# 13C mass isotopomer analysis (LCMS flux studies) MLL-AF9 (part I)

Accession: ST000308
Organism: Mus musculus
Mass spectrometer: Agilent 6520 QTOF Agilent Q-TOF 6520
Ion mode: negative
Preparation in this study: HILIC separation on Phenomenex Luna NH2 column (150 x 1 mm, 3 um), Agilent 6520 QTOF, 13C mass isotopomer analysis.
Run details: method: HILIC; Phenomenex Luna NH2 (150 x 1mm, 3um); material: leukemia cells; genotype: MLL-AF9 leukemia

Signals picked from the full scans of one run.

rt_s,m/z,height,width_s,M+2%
1818,762.556,3.1e3,110,-
1818,443.235,2.8e3,7,-
1818,643.433,1.4e3,16,-
1818,824.582,1.3e3,22,-
1819,891.588,5.7e3,49,-
1821,598.540,2.8e3,113,-
1821,765.546,1.3e3,29,-
1822,441.255,2.5e3,10,-
1822,303.231,1.4e3,32,-
1823,892.252,3.0e3,73,-
1824,465.148,5.5e3,41,-
1824,799.552,1.3e3,110,-
1827,696.180,1.7e3,7,-
1828,465.152,5.6e3,90,-
1828,764.543,2.6e3,62,-
1828,519.270,1.3e3,33,-
1830,793.572,1.7e3,158,-
1832,702.510,2.0e3,12,-
1833,849.605,2.7e3,11,-
1833,903.303,2.4e3,49,-
1833,444.236,1.3e3,47,-
1834,891.251,5.6e3,75,-
1835,906.303,1.5e3,24,-
1836,798.552,3.3e3,188,-
1836,854.510,1.4e3,134,-
1836,286.102,1.2e3,13,-
1837,407.155,1.9e3,176,-
1838,893.252,1.7e3,25,-
1838,780.475,1.4e3,16,-
1839,905.304,2.1e3,48,-
1840,852.523,1.5e3,59,-
1842,393.279,1.3e3,71,-
1842,777.557,1.3e3,149,-
1843,359.116,2.3e3,217,-
1843,726.517,1.4e3,34,-
1845,561.319,1.8e3,148,-
1848,265.147,1.4e3,36,-
1849,121.030,1.7e3,232,-
1849,395.092,1.2e3,125,-
1850,311.167,1.9e3,66,-
1850,261.057,1.3e3,11,-
1851,325.182,1.4e3,53,-
1852,752.539,1.4e3,34,-
1853,466.156,2.3e3,8,-
1854,767.550,1.3e3,54,-
1854,678.489,1.3e3,10,-
1858,780.474,1.6e3,10,-
1858,525.141,1.5e3,300,-
1858,274.051,1.5e3,44,-
1859,306.074,1.2e3,15,-
1863,271.099,2.8e3,287,-
1864,850.600,2.9e3,73,-
1864,851.593,1.3e3,57,-
1868,525.319,4.2e3,45,-
1870,849.596,5.3e3,75,-
1871,345.091,2.4e3,68,-
1871,764.555,2.3e3,24,-
1871,660.551,1.5e3,52,-
1872,527.315,2.2e3,35,-
1872,852.530,1.4e3,19,-
1873,868.604,1.6e3,93,-
1874,864.591,1.3e3,14,-
1874,775.548,1.2e3,20,-
1876,539.323,1.8e3,57,-
1879,815.566,2.5e3,81,-
1879,463.325,1.7e3,74,-
1880,601.231,1.2e3,112,-
1881,745.557,5.0e3,253,-
1881,702.516,2.9e3,103,-
1882,814.561,4.7e3,91,-
1884,848.641,2.4e3,166,-
1884,439.283,2.1e3,54,-
1884,407.155,1.9e3,108,-
1884,441.279,1.8e3,4,-
1885,518.279,2.7e3,54,-
1885,746.557,1.8e3,145,-
1885,816.573,1.4e3,84,-
1885,400.052,1.3e3,43,-
1888,516.282,5.5e3,128,-
1890,756.474,1.4e3,21,-
1892,703.508,1.7e3,13,-
1893,329.091,1.5e3,48,-
1894,542.470,1.4e3,117,-
1895,824.575,3.1e3,176,-
1895,769.548,1.7e3,32,-
1895,370.242,1.3e3,44,-
1896,465.146,5.0e3,15,-
1896,753.535,1.6e3,59,-
1898,444.241,1.5e3,7,-
1898,754.550,1.3e3,26,-
1899,726.535,4.0e3,127,-
1900,752.537,3.2e3,57,-
1900,756.480,1.5e3,10,-
1900,877.589,1.4e3,78,-
1902,423.092,1.3e3,60,-
1906,330.080,1.6e3,52,-
1907,1027.362,2.2e3,66,-
1907,850.617,1.4e3,16,-
1909,271.096,2.2e3,11,-
1909,776.558,1.4e3,38,-
1911,601.449,1.4e3,64,-
1912,249.974,1.4e3,73,-
1913,849.623,2.5e3,47,-
1914,746.563,1.4e3,12,-
1915,423.093,1.5e3,21,-
1917,579.510,1.5e3,21,-
1918,802.561,5.1e3,90,-
1918,870.612,1.4e3,111,-
1919,997.014,1.9e3,321,-
1919,388.130,1.4e3,65,-
1921,345.089,2.9e3,47,-
1921,466.148,2.2e3,22,-
1922,771.574,2.2e3,141,-
1922,466.125,2.2e3,14,-
1922,677.533,1.9e3,57,-
1922,400.053,1.3e3,82,-
1922,655.557,1.3e3,50,-
1923,599.443,2.3e3,113,-
1923,325.183,1.6e3,34,-
1924,466.173,1.8e3,12,-
1924,880.524,1.3e3,34,-
1925,868.614,1.3e3,4,-
1926,728.529,2.7e3,87,-
1929,649.478,1.5e3,7,-
1931,687.603,1.9e3,65,-
1931,755.553,1.4e3,20,-
1932,803.568,2.9e3,90,-
1932,466.145,2.2e3,17,-
1932,769.561,1.6e3,22,-
1932,907.592,1.3e3,70,-
1932,665.298,1.2e3,50,-
1933,756.542,1.3e3,9,-
1934,141.016,1.5e3,80,-
1936,776.562,1.5e3,26,-
1936,769.554,1.4e3,7,-
1937,444.236,1.5e3,20,-
1937,631.481,1.5e3,53,-
1937,678.541,1.4e3,8,-
1938,729.534,1.4e3,58,-
1939,465.146,5.4e3,54,-
1939,848.625,2.6e3,80,-
1939,388.131,1.3e3,27,-
1939,328.034,1.2e3,41,-
1940,770.553,4.1e3,307,-
1940,330.080,1.5e3,13,-
1942,325.181,1.3e3,94,-
1944,445.225,1.4e3,17,-
1944,347.089,1.3e3,29,-
1945,329.092,1.8e3,62,-
1946,370.243,1.6e3,43,-
1946,423.095,1.2e3,51,-
1948,774.551,3.6e3,119,-
1948,655.554,1.5e3,16,-
1949,326.034,2.4e3,146,-
1949,703.517,2.1e3,83,-
1949,727.536,1.9e3,127,-
1949,257.925,1.4e3,54,-
1950,259.920,1.7e3,27,-
1950,878.533,1.7e3,113,-
1951,504.098,1.6e3,128,-
1952,778.572,2.3e3,86,-
1952,775.552,2.0e3,81,-
1952,805.598,1.3e3,26,-
1952,862.646,1.2e3,30,-
1953,705.529,1.3e3,65,-
1953,593.131,1.3e3,115,-
1954,519.270,1.7e3,59,-
1955,517.147,1.7e3,158,-
1955,539.322,1.4e3,36,-
1956,575.117,1.3e3,163,-
1957,271.156,1.2e3,16,-
1958,445.224,1.4e3,11,-
1959,249.973,1.3e3,67,-
1960,443.232,3.0e3,63,-
1960,257.923,1.5e3,24,-
1961,502.100,3.5e3,184,-
1962,764.577,3.2e3,135,-
1962,733.567,1.3e3,94,-
1963,662.536,1.7e3,65,-
1963,679.540,1.7e3,14,-
1963,208.933,1.5e3,29,-
1963,325.185,1.3e3,9,-
1964,329.091,1.9e3,45,-
1966,656.559,1.6e3,119,-
1966,639.208,1.4e3,161,-
1969,197.806,1.3e3,80,-
1971,465.147,5.0e3,13,-
1971,670.603,2.3e3,99,-
1971,676.499,2.2e3,128,-
1971,261.056,2.0e3,173,-
1971,359.118,1.4e3,12,-
1972,445.229,1.6e3,103,-
1973,331.097,1.4e3,20,-
1974,631.487,1.7e3,36,-
1974,467.133,1.3e3,9,-
1975,388.131,1.4e3,48,-
1975,389.310,1.3e3,15,-
1975,347.090,1.2e3,24,-
1979,737.533,1.8e3,106,-
1979,765.581,1.8e3,126,-
